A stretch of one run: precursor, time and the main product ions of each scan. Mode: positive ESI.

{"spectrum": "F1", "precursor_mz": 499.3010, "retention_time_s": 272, "mass": [497.2848,483.3118,453.2695,443.1186,421.2667,355.2682,349.1239,297.1549,251.1241,215.1509,201.1688,191.1021,186.1043,185.0934], "intensity": [83,100,57,54,64,84,54,56,63,57,58,59,71,52]}

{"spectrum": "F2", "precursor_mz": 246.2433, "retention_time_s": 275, "mass": [246.2397,229.2287,228.2322,212.0263,202.2157,194.0787], "intensity": [100,10,36,9,10,15]}

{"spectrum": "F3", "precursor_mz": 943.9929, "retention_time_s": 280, "mass": [943.9952,902.0111,901.2233,765.6489,756.6882,620.2294,618.7559,570.2521,451.4837,445.2775,431.2553,424.4644,403.1187,383.1964], "intensity": [100,23,19,27,16,22,23,16,20,16,16,19,21,15]}

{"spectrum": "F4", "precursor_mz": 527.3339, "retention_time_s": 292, "mass": [527.3305,525.3111,409.2645,388.0825,386.1878,372.1524,275.1745,249.1144,247.2133,242.2461,239.0944,215.1158,185.1414,173.1383], "intensity": [100,39,5,6,6,6,5,5,7,6,5,6,5,6]}

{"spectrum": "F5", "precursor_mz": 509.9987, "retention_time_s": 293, "mass": [507.5032,507.3277,495.3077,489.3319,475.2636,395.4786,390.0073,387.4688,386.4769,385.2741,335.0435,260.1767,221.1197,188.1505], "intensity": [42,93,44,48,47,100,48,58,83,47,57,45,42,49]}

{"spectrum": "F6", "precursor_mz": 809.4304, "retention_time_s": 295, "mass": [657.2870,648.7143,648.2303,533.2388,472.3429,471.3471,454.3467,453.3364,436.3384,435.3242,319.0568,279.1324,239.9542,231.1806], "intensity": [12,12,16,14,14,24,16,100,20,14,15,12,16,13]}

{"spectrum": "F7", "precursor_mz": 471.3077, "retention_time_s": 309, "mass": [453.2650,408.2669,407.2581,383.2216,348.2493,323.2375,317.2469,305.2056,271.2101,213.1278,203.1487,201.1279,197.1363,175.1473], "intensity": [38,37,100,35,31,56,88,42,31,32,38,64,31,35]}

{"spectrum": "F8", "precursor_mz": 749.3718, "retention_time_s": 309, "mass": [550.5558,497.3033,473.2741,472.2779,471.2698,454.2686,453.2640,425.2687,422.1851,407.2570,389.2424,330.6502,293.2301,241.1182], "intensity": [10,10,9,13,36,11,100,54,11,33,18,11,16,11]}

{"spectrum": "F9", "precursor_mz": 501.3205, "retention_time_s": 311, "mass": [501.3163,485.3124,467.3059,458.3364,457.3343,455.3118,439.3195,421.3090,249.1417,205.1602,203.1431,201.1645,197.1325,187.1480], "intensity": [100,21,30,27,83,33,35,32,24,36,32,31,22,28]}

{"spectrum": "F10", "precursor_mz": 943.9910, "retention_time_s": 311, "mass": [943.9868,905.5408,865.5156,830.4169,732.9725,683.6397,671.3286,658.3848,520.8234,487.2180,480.4822,420.2168,409.1510,279.1718], "intensity": [100,15,13,15,19,13,16,15,13,14,19,14,19,13]}

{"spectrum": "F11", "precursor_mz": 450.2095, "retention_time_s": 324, "mass": [450.2087,415.2753,391.1945,390.1879,385.1699,332.6642,331.1670,330.1635,312.9879,270.1440,243.1293,229.1527,210.1195,188.1433], "intensity": [78,12,21,90,15,12,15,59,13,42,14,13,19,100]}

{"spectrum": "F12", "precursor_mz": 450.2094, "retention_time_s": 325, "mass": [450.2077,447.2590,417.2522,391.1965,390.1913,336.7267,330.1667,321.2157,273.1561,269.1568,225.1653,206.1539,188.1420,181.0860], "intensity": [67,16,18,31,78,16,100,18,16,18,16,19,20,16]}

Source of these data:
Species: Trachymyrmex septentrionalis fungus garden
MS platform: maXis
Extract: dichloromethane/methanol
Method: C18 reversed phase, ESI, maXis Q-TOF
Material: fungus garden
Title: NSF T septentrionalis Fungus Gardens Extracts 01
